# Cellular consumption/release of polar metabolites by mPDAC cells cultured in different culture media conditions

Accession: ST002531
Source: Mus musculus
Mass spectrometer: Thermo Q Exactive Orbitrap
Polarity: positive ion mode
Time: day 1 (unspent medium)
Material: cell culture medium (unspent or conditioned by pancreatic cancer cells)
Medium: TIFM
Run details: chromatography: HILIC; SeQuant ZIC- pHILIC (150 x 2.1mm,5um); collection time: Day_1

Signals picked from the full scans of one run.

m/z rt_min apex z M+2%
166.065 14.77 1.2e5 - -
75.070 14.77 1.1e5 - -
541.365 14.77 7.5e4 - -
90.091 14.79 9.4e4 - -
341.037 14.79 5.6e4 - -
335.018 14.81 1.0e5 - -
159.502 14.83 1.2e5 - -
146.713 14.83 5.6e4 - -
395.817 14.83 4.4e4 - -
109.254 14.83 4.2e4 - -
256.175 14.85 5.8e4 - -
205.905 14.85 5.8e4 - -
237.907 14.85 4.1e4 - -
133.820 14.85 4.0e4 - -
113.164 14.87 6.4e4 - -
159.499 14.89 1.2e5 - -
424.039 14.89 8.7e4 - -
92.482 14.89 4.1e4 - -
264.963 14.89 3.8e4 - -
335.042 14.91 6.7e4 - -
271.382 14.91 4.9e4 - -
180.108 14.91 4.1e4 - -
113.108 14.91 3.9e4 - -
340.349 14.93 5.1e4 - -
136.106 14.93 4.1e4 - -
128.709 14.93 3.8e4 - -
236.129 14.97 4.7e4 - -
133.074 14.97 3.8e4 - -
184.109 14.97 3.7e4 - -
184.170 15.01 3.8e4 - -
181.169 15.03 9.6e4 - -
84.081 15.03 4.1e4 - -
181.111 15.05 5.9e4 - -
102.092 15.05 4.1e4 - -
212.128 15.07 5.7e4 - -
335.024 15.07 4.3e4 - -
139.051 15.09 5.8e4 - -
181.119 15.11 1.1e5 - -
212.085 15.20 7.9e4 - -
189.135 15.20 5.0e4 - -
212.105 15.24 7.2e4 - -
182.146 15.24 6.6e4 - -
259.171 15.32 6.9e4 - -
104.067 15.36 4.5e4 - -
424.015 15.44 4.0e4 - -
128.954 15.66 5.5e5 - -
423.998 15.74 4.2e4 - -
212.087 15.80 6.3e4 - -
257.934 15.88 2.5e5 - -
104.073 15.88 8.5e4 - -
274.960 15.88 8.3e4 - -
279.916 15.88 4.3e4 - -
354.926 15.88 4.0e4 - -
262.889 15.90 6.3e4 - -
284.871 15.93 5.4e4 - -
325.897 15.93 4.1e4 - -
337.900 15.95 4.9e4 - -
424.002 16.17 4.3e4 - -
